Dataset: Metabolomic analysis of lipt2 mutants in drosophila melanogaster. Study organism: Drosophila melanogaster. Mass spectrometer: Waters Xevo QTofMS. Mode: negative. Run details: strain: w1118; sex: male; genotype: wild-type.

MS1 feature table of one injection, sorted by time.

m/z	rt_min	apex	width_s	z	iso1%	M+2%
128.959	0.66	5.1e0	5	-	-	-
101.021	0.70	4.7e0	4	-	-	-
248.057	0.72	5.3e0	4	-	-	-
105.016	0.73	3.0e0	4	-	-	-
73.031	0.73	2.0e0	5	-	-	-
376.096	0.74	1.5e1	3	-	-	-
131.089	0.75	7.1e0	3	-	-	-
208.047	0.81	6.1e0	4	-	-	-
202.985	0.82	1.4e1	4	-	-	-
402.139	0.84	5.1e0	6	-	-	-
135.260	0.86	2.0e0	6	-	-	-
98.023	0.87	6.1e0	6	-	-	-
114.018	0.88	1.1e1	7	-	-	-
117.022	0.88	5.7e0	5	-	-	-
148.397	0.89	8.1e0	4	-	-	-
240.977	0.91	1.0e1	6	-	-	-
228.052	0.92	1.2e1	4	-	-	-
315.085	0.93	1.5e1	3	-	-	-
114.056	0.95	5.1e0	8	-	-	-
188.971	0.96	6.1e0	4	-	-	-
125.048	0.96	3.0e0	5	-	-	-
87.048	0.96	2.0e0	9	-	-	-
179.052	0.99	8.3e0	10	-	-	-
87.008	1.02	9.1e0	4	-	-	-
207.480	1.02	2.0e0	7	-	-	-
357.107	1.03	1.2e1	6	-	-	-
97.776	1.03	4.1e0	3	-	-	-
72.993	1.06	1.1e1	11	-	-	-
314.918	1.06	5.1e0	8	-	-	-
201.469	1.07	2.0e0	5	-	-	-
112.986	1.09	1.3e1	4	-	-	-
291.022	1.09	7.1e0	5	-	-	-
353.046	1.10	5.1e0	5	-	-	-
179.057	1.12	8.1e0	3	-	-	-
130.022	1.12	7.1e0	10	-	-	-
146.042	1.14	8.1e0	6	-	-	-
105.019	1.14	6.1e0	10	-	-	-
357.096	1.15	9.1e0	6	-	-	-
149.042	1.16	4.1e0	5	-	-	-
306.960	1.16	2.0e0	3	-	-	-
85.028	1.17	1.4e1	6	-	-	-
451.053	1.17	8.1e0	6	-	-	-
101.027	1.17	6.1e0	6	-	-	-
207.015	1.17	3.0e0	5	-	-	-
74.941	1.19	6.1e0	6	-	-	-
83.010	1.19	5.1e0	7	-	-	-
113.991	1.19	3.0e0	5	-	-	-
260.032	1.22	1.3e1	6	-	-	-
201.030	1.22	7.1e0	12	-	-	-
116.976	1.22	6.1e0	4	-	-	-
140.012	1.23	7.1e0	7	-	-	-
132.030	1.26	7.1e0	9	-	-	-
240.971	1.27	1.3e1	3	-	-	-
242.970	1.27	1.2e1	6	-	-	-
244.967	1.28	7.4e0	4	-	-	-
60.020	1.29	5.1e0	4	-	-	-
240.978	1.30	1.3e1	5	-	-	-
101.029	1.31	9.1e0	4	-	-	-
183.014	1.31	5.1e0	6	-	-	-
142.978	1.34	8.1e0	4	-	-	-
91.008	1.34	3.0e0	6	-	-	-
70.945	1.34	2.0e0	6	-	-	-
118.923	1.35	1.2e1	5	-	-	-
158.992	1.36	5.1e0	8	-	-	-
188.971	1.38	7.1e0	4	-	-	-
243.970	1.38	1.1e0	5	-	-	-
190.054	1.41	5.8e0	6	-	-	-
101.021	1.44	3.0e0	5	-	-	-
188.976	1.45	7.1e0	8	-	-	-
299.004	1.45	4.1e0	11	-	-	-
140.012	1.48	5.1e0	8	-	-	-
158.996	1.48	5.1e0	5	-	-	-
128.959	1.51	6.1e0	8	-	-	-
196.062	1.55	3.0e0	6	-	-	-
218.005	1.57	6.1e0	8	-	-	-
195.053	1.59	1.0e1	8	-	-	-
78.959	1.59	9.1e0	5	-	-	-
142.023	1.64	1.1e1	8	-	-	-
229.015	1.66	6.1e0	7	-	-	-
242.972	1.68	9.1e0	5	-	-	-
140.004	1.69	4.1e0	6	-	-	-
116.966	1.69	2.0e0	6	-	-	-
91.002	1.70	4.1e0	4	-	-	-
78.958	1.71	4.1e0	18	-	-	-
60.015	1.72	5.6e0	6	-	-	-
125.047	1.75	4.1e0	5	-	-	-
231.023	1.76	3.0e0	6	-	-	-
158.988	1.77	5.1e0	7	-	-	-
105.016	1.77	4.0e0	6	-	-	-
144.975	1.78	3.0e0	4	-	-	-
89.016	1.79	3.0e0	5	-	-	-
103.039	1.85	1.0e1	3	-	-	-
78.958	1.86	4.1e0	18	-	-	-
174.093	1.87	4.1e0	4	-	-	-
133.050	1.89	9.1e0	6	-	-	-
257.114	1.89	3.0e0	7	-	-	-
142.022	1.90	9.1e0	4	-	-	-
96.970	1.92	8.1e0	6	-	-	-
96.966	1.93	8.1e0	8	-	-	-
128.962	1.94	9.1e0	14	-	-	-
